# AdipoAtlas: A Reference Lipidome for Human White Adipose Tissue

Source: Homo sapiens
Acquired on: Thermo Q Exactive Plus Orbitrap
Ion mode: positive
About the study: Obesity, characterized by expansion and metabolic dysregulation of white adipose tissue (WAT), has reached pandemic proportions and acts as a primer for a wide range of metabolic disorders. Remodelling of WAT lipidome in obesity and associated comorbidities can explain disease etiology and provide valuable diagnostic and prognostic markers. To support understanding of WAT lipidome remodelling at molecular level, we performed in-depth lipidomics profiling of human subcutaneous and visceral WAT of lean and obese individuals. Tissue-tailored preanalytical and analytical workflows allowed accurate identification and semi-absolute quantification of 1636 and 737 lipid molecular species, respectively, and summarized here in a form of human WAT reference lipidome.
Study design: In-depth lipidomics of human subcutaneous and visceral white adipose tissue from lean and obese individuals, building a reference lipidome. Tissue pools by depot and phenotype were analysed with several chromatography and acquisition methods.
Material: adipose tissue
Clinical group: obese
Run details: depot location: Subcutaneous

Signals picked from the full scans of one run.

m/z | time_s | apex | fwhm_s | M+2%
1075.566 | 371 | 4.5e5 | 3 | -
157.975 | 372 | 8.7e5 | 4 | -
153.114 | 372 | 1.4e6 | 4 | -
809.562 | 372 | 6.1e5 | 3 | -
228.984 | 372 | 6.1e5 | 16 | -
199.001 | 373 | 2.2e6 | 6 | -
910.554 | 373 | 1.4e6 | 6 | -
1078.592 | 373 | 9.9e5 | 4 | -
1160.596 | 373 | 6.3e5 | 4 | -
161.082 | 374 | 1.4e6 | 2 | -
152.082 | 374 | 5.7e5 | 4 | -
165.114 | 374 | 1.3e6 | 7 | -
158.093 | 374 | 9.1e5 | 3 | -
832.076 | 375 | 5.2e5 | 6 | -
816.588 | 375 | 3.4e6 | 4 | -
792.589 | 375 | 3.1e6 | 4 | -
770.607 | 375 | 2.6e6 | 3 | -
180.978 | 375 | 2.5e6 | 2 | -
818.567 | 375 | 1.8e6 | 3 | -
222.005 | 375 | 1.6e6 | 3 | -
157.975 | 375 | 1.6e6 | 6 | -
181.029 | 375 | 1.5e6 | 3 | -
872.575 | 375 | 1.2e6 | 4 | -
836.617 | 375 | 9.0e5 | 3 | -
796.585 | 375 | 6.7e5 | 2 | -
818.605 | 375 | 6.3e5 | 8 | -
817.559 | 375 | 6.2e5 | 4 | -
165.051 | 375 | 5.6e5 | 3 | -
198.989 | 375 | 5.5e5 | 2 | -
796.554 | 375 | 5.0e5 | 3 | -
833.084 | 375 | 4.9e5 | 5 | -
874.592 | 375 | 4.7e5 | 3 | -
1050.561 | 375 | 4.7e5 | 3 | -
968.558 | 376 | 1.3e6 | 3 | -
169.108 | 376 | 5.5e5 | 9 | -
212.074 | 377 | 2.5e6 | 8 | -
161.082 | 377 | 1.8e6 | 6 | -
805.053 | 377 | 1.2e6 | 4 | -
202.109 | 377 | 6.3e5 | 6 | -
223.064 | 377 | 5.7e5 | 10 | -
177.077 | 377 | 5.0e5 | 5 | -
151.098 | 377 | 2.1e6 | 4 | -
175.098 | 378 | 6.5e5 | 3 | -
515.008 | 379 | 2.8e6 | 2 | -
153.114 | 379 | 2.5e6 | 7 | -
597.011 | 379 | 1.4e6 | 3 | -
344.985 | 379 | 1.2e6 | 2 | -
158.093 | 379 | 9.7e5 | 4 | -
178.109 | 379 | 7.3e5 | 5 | -
679.014 | 379 | 7.1e5 | 3 | -
968.558 | 379 | 7.0e5 | 3 | -
781.557 | 380 | 3.2e6 | 2 | -
830.567 | 380 | 2.8e6 | 2 | -
180.978 | 380 | 2.2e6 | 6 | -
788.557 | 380 | 2.1e6 | 2 | -
818.604 | 380 | 1.3e6 | 2 | -
828.551 | 380 | 9.8e5 | 2 | -
814.572 | 380 | 9.1e5 | 2 | -
818.567 | 380 | 8.2e5 | 2 | -
778.572 | 380 | 8.1e5 | 2 | -
362.957 | 380 | 7.4e5 | 4 | -
916.601 | 380 | 6.8e5 | 4 | -
785.056 | 380 | 6.2e5 | 2 | -
797.562 | 380 | 5.5e5 | 3 | -
758.607 | 380 | 5.3e5 | 2 | -
426.988 | 380 | 4.9e5 | 4 | -
884.539 | 380 | 4.8e5 | 3 | -
318.075 | 380 | 4.8e5 | 4 | -
410.762 | 380 | 4.4e5 | 3 | -
912.570 | 380 | 4.4e5 | 3 | -
156.077 | 380 | 5.9e5 | 7 | -
165.114 | 381 | 1.4e6 | 6 | -
194.140 | 381 | 5.1e5 | 7 | -
200.997 | 381 | 3.2e6 | 5 | -
202.969 | 381 | 2.6e6 | 2 | -
262.981 | 381 | 2.6e6 | 2 | -
846.559 | 381 | 2.3e6 | 2 | -
796.622 | 381 | 2.2e6 | 4 | -
222.005 | 381 | 2.1e6 | 2 | -
366.975 | 381 | 1.7e6 | 2 | -
780.531 | 381 | 1.6e6 | 4 | -
756.590 | 381 | 1.6e6 | 2 | -
807.068 | 381 | 1.5e6 | 6 | -
814.632 | 381 | 1.4e6 | 4 | -
786.569 | 381 | 1.4e6 | 3 | -
280.954 | 381 | 1.4e6 | 2 | -
820.526 | 381 | 1.2e6 | 3 | -
848.576 | 381 | 1.2e6 | 4 | 32
762.541 | 381 | 9.9e5 | 4 | -
448.978 | 381 | 9.5e5 | 3 | -
836.615 | 381 | 8.4e5 | 6 | -
872.575 | 381 | 8.0e5 | 4 | -
820.582 | 381 | 7.5e5 | 5 | -
184.073 | 381 | 6.8e5 | 5 | -
806.060 | 381 | 6.7e5 | 5 | -
785.560 | 381 | 6.5e5 | 5 | -
800.079 | 381 | 5.3e5 | 6 | -
282.950 | 381 | 5.1e5 | 4 | -
888.570 | 382 | 2.1e6 | 4 | -
891.589 | 382 | 1.7e6 | 4 | -
164.921 | 382 | 5.6e5 | 4 | -
928.563 | 382 | 5.0e5 | 4 | -
972.589 | 382 | 4.6e5 | 5 | -
800.616 | 383 | 4.4e5 | 5 | -
890.586 | 384 | 3.0e6 | 4 | -
824.557 | 384 | 3.0e6 | 3 | -
809.084 | 384 | 2.2e6 | 2 | 15
822.541 | 384 | 1.8e6 | 4 | -
808.076 | 384 | 1.4e6 | 4 | -
770.597 | 384 | 1.1e6 | 3 | -
754.538 | 384 | 8.6e5 | 2 | -
892.603 | 384 | 8.6e5 | 4 | -
798.600 | 384 | 8.2e5 | 5 | -
826.574 | 384 | 8.2e5 | 2 | -
788.078 | 384 | 7.6e5 | 4 | -
412.778 | 384 | 7.3e5 | 7 | -
496.304 | 384 | 5.3e5 | 6 | -
798.093 | 384 | 4.7e5 | 6 | -
763.544 | 384 | 4.6e5 | 2 | -
730.575 | 384 | 4.6e5 | 2 | -
161.082 | 385 | 2.0e6 | 2 | -
179.093 | 385 | 1.7e6 | 3 | -
177.114 | 385 | 7.3e5 | 4 | -
202.109 | 385 | 7.3e5 | 4 | -
152.082 | 385 | 7.3e5 | 6 | -
188.093 | 385 | 5.0e5 | 3 | -
177.077 | 385 | 4.6e5 | 4 | -
165.077 | 386 | 1.9e6 | 3 | -
151.098 | 386 | 1.9e6 | 7 | -
223.064 | 386 | 7.2e5 | 3 | -
154.098 | 386 | 6.0e5 | 5 | -
153.077 | 386 | 4.9e5 | 3 | -
797.587 | 386 | 1.0e6 | 3 | -
413.279 | 386 | 4.6e5 | 3 | -
795.573 | 387 | 2.7e6 | 3 | -
158.093 | 387 | 1.8e6 | 2 | -
262.982 | 387 | 1.0e6 | 4 | -
785.085 | 387 | 7.7e5 | 3 | -
433.005 | 387 | 6.6e5 | 3 | -
280.954 | 387 | 6.3e5 | 3 | -
793.558 | 387 | 6.0e5 | 3 | -
496.304 | 387 | 5.6e5 | 4 | -
344.985 | 387 | 4.5e5 | 4 | -
798.541 | 388 | 3.5e6 | 4 | 9
772.585 | 388 | 2.9e6 | 5 | -
740.557 | 388 | 2.9e6 | 5 | -
796.525 | 388 | 2.5e6 | 4 | -
864.570 | 388 | 2.5e6 | 4 | 13
794.566 | 388 | 2.2e6 | 3 | -
782.061 | 388 | 1.9e6 | 4 | -
738.541 | 388 | 1.9e6 | 4 | -
783.069 | 388 | 1.9e6 | 4 | -
862.554 | 388 | 1.7e6 | 5 | -
284.972 | 388 | 1.7e6 | 3 | -
778.535 | 388 | 1.7e6 | 5 | -
351.001 | 388 | 1.3e6 | 3 | -
156.077 | 388 | 8.5e5 | 2 | -
222.005 | 388 | 7.7e5 | 4 | -
812.603 | 388 | 6.8e5 | 4 | -
774.602 | 388 | 2.3e6 | 5 | -
770.569 | 388 | 1.5e6 | 7 | -
184.073 | 388 | 1.3e6 | 2 | -
398.762 | 388 | 7.8e5 | 8 | -
781.052 | 388 | 7.7e5 | 4 | -
215.089 | 388 | 4.5e5 | 7 | -
1160.339 | 389 | 5.2e5 | 4 | -
792.589 | 389 | 1.4e6 | 5 | -
399.770 | 390 | 9.5e5 | 8 | -
779.080 | 390 | 7.6e5 | 6 | -
202.109 | 390 | 7.8e5 | 2 | -
268.998 | 391 | 1.9e6 | 3 | -
772.622 | 392 | 2.4e6 | 6 | 27
774.588 | 392 | 7.5e5 | 3 | -
704.559 | 392 | 6.8e5 | 3 | -
779.582 | 392 | 6.5e5 | 6 | -
857.598 | 392 | 6.4e5 | 2 | -
792.572 | 392 | 6.4e5 | 3 | -
778.073 | 392 | 4.6e5 | 3 | -
690.543 | 392 | 2.9e6 | 6 | 11
744.554 | 392 | 2.1e6 | 6 | -
731.542 | 392 | 2.0e6 | 7 | -
184.073 | 392 | 1.6e6 | 3 | -
763.605 | 392 | 1.6e6 | 5 | 8
768.551 | 392 | 1.4e6 | 6 | -
752.520 | 392 | 8.7e5 | 6 | -
748.611 | 392 | 8.1e5 | 6 | -
712.525 | 392 | 6.9e5 | 5 | -
768.090 | 392 | 6.7e5 | 4 | -
767.082 | 392 | 5.2e5 | 3 | -
769.052 | 392 | 5.1e5 | 5 | -
770.062 | 392 | 4.9e5 | 3 | -
200.997 | 393 | 2.8e6 | 7 | -
151.098 | 393 | 2.7e6 | 7 | -
165.114 | 393 | 2.0e6 | 5 | -
396.284 | 393 | 6.1e5 | 4 | -
385.754 | 393 | 4.7e5 | 6 | -
155.129 | 395 | 1.1e6 | 2 | -
194.140 | 395 | 9.8e5 | 8 | -
152.118 | 395 | 7.7e5 | 7 | -
169.145 | 395 | 6.8e5 | 3 | -
